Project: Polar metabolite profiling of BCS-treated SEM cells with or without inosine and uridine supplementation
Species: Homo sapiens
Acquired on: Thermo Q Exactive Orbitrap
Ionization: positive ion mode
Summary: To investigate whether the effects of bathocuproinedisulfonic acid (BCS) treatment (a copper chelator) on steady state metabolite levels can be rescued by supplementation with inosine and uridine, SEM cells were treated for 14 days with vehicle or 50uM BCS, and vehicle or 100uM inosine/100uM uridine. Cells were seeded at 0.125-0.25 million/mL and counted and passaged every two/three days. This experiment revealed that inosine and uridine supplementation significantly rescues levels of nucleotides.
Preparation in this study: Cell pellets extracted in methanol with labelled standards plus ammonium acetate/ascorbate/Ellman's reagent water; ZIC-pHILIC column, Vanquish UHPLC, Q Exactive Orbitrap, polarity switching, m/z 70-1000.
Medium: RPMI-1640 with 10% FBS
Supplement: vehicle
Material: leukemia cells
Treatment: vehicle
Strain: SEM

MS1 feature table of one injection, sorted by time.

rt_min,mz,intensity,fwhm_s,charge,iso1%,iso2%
9.28,365.105,4.9e5,21,-,-,-
9.28,245.065,4.7e5,30,-,-,-
9.28,757.087,4.3e5,14,-,-,-
9.28,266.087,3.1e5,47,-,-,-
9.28,295.102,2.6e5,14,-,-,-
9.28,451.119,2.3e5,18,-,-,-
9.28,173.056,2.0e5,22,-,-,-
9.28,444.134,1.8e5,39,-,-,-
9.28,100.039,1.7e5,33,-,-,-
9.28,219.057,1.7e5,97,-,-,-
9.28,329.061,1.5e5,16,-,-,-
9.28,190.107,1.5e5,116,-,-,-
9.28,810.599,1.5e5,37,-,-,-
9.28,127.039,1.3e5,20,-,-,-
9.28,423.092,1.2e5,16,-,-,-
9.30,263.076,8.3e5,36,-,-,-
9.30,233.065,7.0e5,14,-,-,-
9.30,132.029,5.6e5,18,-,-,-
9.30,215.055,5.0e5,20,-,-,-
9.30,381.042,3.4e5,25,-,-,-
9.30,148.067,2.7e5,18,-,-,-
9.30,276.090,2.4e5,21,-,-,-
9.30,277.139,2.3e5,8,-,-,-
9.30,762.592,2.1e5,60,-,-,-
9.30,426.124,2.0e5,68,-,-,-
9.30,256.030,1.9e5,17,-,-,-
9.30,378.102,1.7e5,21,-,-,-
9.30,197.005,1.4e5,7,-,-,-
9.30,449.090,1.1e5,12,-,-,-
9.30,401.070,1.1e5,17,-,-,-
9.32,129.018,9.5e5,22,-,-,-
9.32,307.065,9.4e5,42,1,16,-
9.32,244.190,8.1e5,275,-,-,-
9.32,235.092,5.0e5,15,-,-,-
9.32,451.050,4.9e5,16,-,-,-
9.32,122.081,3.9e5,187,-,-,-
9.32,184.093,2.7e5,13,-,-,-
9.32,232.101,2.4e5,21,-,-,-
9.32,150.027,1.7e5,75,-,-,-
9.32,452.103,1.7e5,15,-,-,-
9.32,300.201,1.5e5,84,-,-,-
9.32,158.045,1.4e5,20,-,-,-
9.32,411.092,1.2e5,16,-,-,-
9.32,125.071,1.1e5,10,-,-,-
9.32,450.053,1.0e5,7,-,-,-
9.34,128.034,6.1e5,27,-,-,-
9.34,433.039,5.1e5,16,-,-,-
9.34,314.107,4.8e5,37,-,-,-
9.34,211.045,4.4e5,12,-,-,-
9.34,361.116,3.7e5,18,-,-,-
9.34,193.034,3.3e5,13,-,-,-
9.34,215.066,3.3e5,21,-,-,-
9.34,336.326,3.1e5,198,-,-,-
9.34,271.044,2.8e5,21,-,-,-
9.34,216.050,2.7e5,23,-,-,-
9.34,225.080,1.9e5,26,-,-,-
9.34,407.081,1.2e5,68,-,-,-
9.36,208.045,7.9e5,23,-,-,-
9.36,157.013,7.2e5,16,-,-,-
9.36,146.045,6.5e5,25,-,-,-
9.36,215.016,5.5e5,18,-,-,-
9.36,175.024,5.1e5,15,-,-,-
9.36,291.082,4.6e5,17,-,-,-
9.36,113.023,3.5e5,23,-,-,-
9.36,178.123,2.9e5,184,-,-,-
9.36,251.041,2.6e5,17,-,-,-
9.36,197.044,1.7e5,50,-,-,-
9.36,425.053,1.7e5,15,-,-,-
9.36,482.405,1.4e5,57,-,-,-
9.36,473.032,1.2e5,15,-,-,-
9.36,143.045,1.0e5,8,-,-,-
9.38,171.113,1.0e6,146,-,-,-
9.38,524.105,2.4e5,17,-,-,-
9.38,444.043,1.5e5,14,-,-,-
9.38,379.027,1.4e5,28,-,-,-
9.40,386.092,9.7e5,6,-,-,-
9.40,276.071,8.6e5,18,-,-,-
9.40,257.076,8.6e5,12,-,-,-
9.40,112.039,8.5e5,42,-,-,-
9.40,339.103,6.8e5,9,-,-,-
9.40,249.108,5.7e5,12,-,-,-
9.40,203.066,5.3e5,12,-,-,-
9.40,206.066,5.2e5,29,-,-,-
9.40,462.054,4.5e5,5,-,-,-
9.40,445.097,4.5e5,7,-,-,-
9.40,347.071,4.2e5,7,-,-,-
9.40,242.066,4.1e5,14,-,-,-
9.40,368.081,4.1e5,7,-,-,-
9.40,383.093,3.9e5,12,-,-,-
9.40,427.087,3.8e5,17,-,-,-
9.40,423.016,3.4e5,9,-,-,-
9.40,262.103,3.3e5,21,-,-,-
9.40,164.055,3.2e5,22,-,-,-
9.40,258.060,3.1e5,28,-,-,-
9.40,420.098,2.9e5,10,-,-,-
9.40,406.058,2.9e5,8,-,-,-
9.40,259.092,2.9e5,8,-,-,-
9.40,353.107,2.6e5,30,-,-,-
9.40,306.082,2.4e5,17,-,-,-
9.40,129.066,2.3e5,15,-,-,-
